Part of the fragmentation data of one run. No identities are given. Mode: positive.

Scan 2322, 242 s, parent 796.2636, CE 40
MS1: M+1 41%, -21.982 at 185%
83.8888 (Intensität 55)
227.2006 (Intensität 100)
546.1812 (Intensität 57)
796.2675 (Intensität 81)

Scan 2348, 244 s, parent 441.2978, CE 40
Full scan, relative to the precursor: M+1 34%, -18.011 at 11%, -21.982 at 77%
50.1169 (Intensität 8)
50.5077 (Intensität 9)
64.5338 (Intensität 8)
117.4714 (Intensität 10)
301.7768 (Intensität 24)
441.2969 (Intensität 100)

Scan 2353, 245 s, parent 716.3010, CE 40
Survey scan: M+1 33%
60.0492 (Intensität 19)
80.0949 (Intensität 21)
301.7981 (Intensität 39)
633.4208 (Intensität 20)
716.3032 (Intensität 100)

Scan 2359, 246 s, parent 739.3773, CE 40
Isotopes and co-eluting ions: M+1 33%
301.7830 (Intensität 100)
522.3000 (Intensität 56)
542.2265 (Intensität 45)
708.4459 (Intensität 55)

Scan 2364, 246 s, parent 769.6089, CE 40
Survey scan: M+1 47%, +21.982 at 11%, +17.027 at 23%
60.0818 (Intensität 7)
74.0976 (Intensität 5)
86.0972 (Intensität 34)
104.1079 (Intensität 3)
125.0003 (Intensität 21)
184.0739 (Intensität 100)

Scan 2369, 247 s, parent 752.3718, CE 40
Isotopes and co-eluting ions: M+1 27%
59.0614 (Intensität 100)
88.1130 (Intensität 7)
96.0702 (Intensität 3)
227.2010 (Intensität 6)
239.1778 (Intensität 3)
301.7847 (Intensität 3)

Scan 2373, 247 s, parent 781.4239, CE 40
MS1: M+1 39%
71.0867 (Intensität 4)
88.1130 (Intensität 100)
184.0745 (Intensität 5)
301.8059 (Intensität 5)
304.9507 (Intensität 3)
403.7226 (Intensität 3)
552.0679 (Intensität 3)

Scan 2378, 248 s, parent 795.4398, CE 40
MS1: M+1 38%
59.0614 (Intensität 4)
85.1023 (Intensität 10)
90.1018 (Intensität 4)
94.9605 (Intensität 4)
102.1284 (Intensität 100)
216.1789 (Intensität 5)
301.7902 (Intensität 5)
578.3372 (Intensität 6)
585.2739 (Intensität 4)
764.3894 (Intensität 4)

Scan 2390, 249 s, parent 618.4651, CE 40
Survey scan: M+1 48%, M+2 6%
60.0816 (Intensität 10)
102.1284 (Intensität 100)
103.8481 (Intensität 7)
301.7916 (Intensität 28)
390.0579 (Intensität 8)
615.7161 (Intensität 7)

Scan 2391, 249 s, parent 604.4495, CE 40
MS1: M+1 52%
84.9424 (Intensität 4)
88.1129 (Intensität 100)
93.1195 (Intensität 4)
205.2446 (Intensität 5)
289.8391 (Intensität 5)
518.6591 (Intensität 5)

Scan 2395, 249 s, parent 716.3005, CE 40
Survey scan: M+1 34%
53.0815 (Intensität 12)
74.0382 (Intensität 13)
95.9246 (Intensität 13)
118.9482 (Intensität 15)
301.7781 (Intensität 22)
301.8179 (Intensität 14)
339.9313 (Intensität 12)
525.1325 (Intensität 12)
682.6298 (Intensität 13)
716.2985 (Intensität 100)

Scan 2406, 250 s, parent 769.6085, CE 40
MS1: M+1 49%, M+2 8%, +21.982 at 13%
60.0818 (Intensität 6)
86.0973 (Intensität 30)
104.1079 (Intensität 4)
125.0001 (Intensität 17)
184.0737 (Intensität 100)

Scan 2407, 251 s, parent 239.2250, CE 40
301.8017 (Intensität 100)
871.9011 (Intensität 70)
915.2926 (Intensität 76)
1047.4457 (Intensität 70)

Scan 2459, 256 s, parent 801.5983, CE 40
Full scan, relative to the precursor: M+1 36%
58.0663 (Intensität 6)
59.0739 (Intensität 4)
60.0818 (Intensität 6)
71.0739 (Intensität 4)
86.0973 (Intensität 25)
125.0002 (Intensität 15)
184.0736 (Intensität 100)
222.0893 (Intensität 6)
301.7896 (Intensität 3)

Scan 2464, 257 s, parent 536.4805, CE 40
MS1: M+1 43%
60.0819 (Intensität 8)
102.0177 (Intensität 6)
102.1284 (Intensität 100)
141.8884 (Intensität 5)
293.7477 (Intensität 7)
301.7761 (Intensität 11)
487.9254 (Intensität 8)
521.8292 (Intensität 5)

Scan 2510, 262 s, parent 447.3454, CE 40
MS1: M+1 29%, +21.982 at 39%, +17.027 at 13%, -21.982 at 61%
57.0709 (Intensität 21)
85.9048 (Intensität 15)
107.9676 (Intensität 17)
124.1636 (Intensität 16)
149.0242 (Intensität 56)
168.1753 (Intensität 19)
248.1538 (Intensität 18)
301.8096 (Intensität 20)
395.4503 (Intensität 19)
447.3434 (Intensität 100)

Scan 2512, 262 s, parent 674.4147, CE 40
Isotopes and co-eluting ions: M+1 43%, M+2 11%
88.1129 (Intensität 100)
118.0946 (Intensität 3)
149.1292 (Intensität 4)
153.8500 (Intensität 4)
163.0899 (Intensität 4)
191.0224 (Intensität 3)
301.8088 (Intensität 7)
595.3749 (Intensität 4)

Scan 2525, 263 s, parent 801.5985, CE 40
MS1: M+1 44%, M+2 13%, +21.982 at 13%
58.0661 (Intensität 4)
59.0741 (Intensität 7)
60.0819 (Intensität 7)
71.0741 (Intensität 5)
86.0973 (Intensität 34)
125.0002 (Intensität 19)
184.0738 (Intensität 100)
222.0891 (Intensität 5)
301.7953 (Intensität 4)
354.1305 (Intensität 4)

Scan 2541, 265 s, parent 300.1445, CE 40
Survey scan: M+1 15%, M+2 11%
89.0607 (Intensität 5)
93.0583 (Intensität 8)
106.0658 (Intensität 41)
282.1343 (Intensität 5)
300.1452 (Intensität 100)

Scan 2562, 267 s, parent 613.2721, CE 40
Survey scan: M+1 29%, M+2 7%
62.7237 (Intensität 50)
68.7924 (Intensität 49)
91.8093 (Intensität 49)
238.2086 (Intensität 59)
301.7841 (Intensität 100)
345.6953 (Intensität 52)

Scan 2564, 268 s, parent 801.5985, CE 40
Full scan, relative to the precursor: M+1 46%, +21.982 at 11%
59.0739 (Intensität 6)
60.0818 (Intensität 6)
63.9210 (Intensität 3)
86.0971 (Intensität 27)
125.0009 (Intensität 15)
184.0739 (Intensität 100)
222.0902 (Intensität 6)
301.7722 (Intensität 9)
301.8151 (Intensität 6)

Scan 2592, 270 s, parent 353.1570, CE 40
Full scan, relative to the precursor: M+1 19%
86.1152 (Intensität 5)
98.6556 (Intensität 6)
119.5627 (Intensität 6)
135.7936 (Intensität 7)
213.3892 (Intensität 6)
301.7958 (Intensität 15)
353.1573 (Intensität 100)

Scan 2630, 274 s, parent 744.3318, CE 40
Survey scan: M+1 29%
189.2206 (Intensität 24)
297.0661 (Intensität 25)
301.8016 (Intensität 61)
482.3908 (Intensität 23)
709.4910 (Intensität 23)
744.3348 (Intensität 100)

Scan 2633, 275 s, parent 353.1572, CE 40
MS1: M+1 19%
104.9785 (Intensität 6)
154.1234 (Intensität 8)
300.9377 (Intensität 5)
301.7798 (Intensität 9)
353.1572 (Intensität 100)

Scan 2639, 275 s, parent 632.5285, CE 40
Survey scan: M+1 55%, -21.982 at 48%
57.0709 (Intensität 4)
60.0817 (Intensität 10)
85.1021 (Intensität 4)
102.1284 (Intensität 100)
105.0010 (Intensität 6)
256.9650 (Intensität 4)
301.7997 (Intensität 13)

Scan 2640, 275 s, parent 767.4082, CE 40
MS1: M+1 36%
59.0617 (Intensität 69)
88.1127 (Intensität 93)
132.0005 (Intensität 65)
238.1383 (Intensität 69)
301.8011 (Intensität 100)

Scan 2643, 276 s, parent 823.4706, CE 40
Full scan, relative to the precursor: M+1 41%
85.1022 (Intensität 14)
102.1284 (Intensität 100)
301.7946 (Intensität 8)
632.7050 (Intensität 4)

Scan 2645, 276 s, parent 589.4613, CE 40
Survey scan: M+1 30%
59.0613 (Intensität 100)
76.0903 (Intensität 6)
246.7579 (Intensität 6)
494.5620 (Intensität 7)

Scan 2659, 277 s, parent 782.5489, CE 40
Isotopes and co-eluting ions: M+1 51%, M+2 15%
59.0613 (Intensität 17)
88.1128 (Intensität 100)
301.8012 (Intensität 9)

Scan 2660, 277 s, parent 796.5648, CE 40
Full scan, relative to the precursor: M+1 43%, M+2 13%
60.0818 (Intensität 11)
74.0974 (Intensität 9)
102.1284 (Intensität 100)
268.7546 (Intensität 3)
301.7692 (Intensität 5)
301.8113 (Intensität 7)
628.6401 (Intensität 4)

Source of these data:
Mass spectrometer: Thermo Q Exactive HF hybrid Orbitrap
Run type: blank
Data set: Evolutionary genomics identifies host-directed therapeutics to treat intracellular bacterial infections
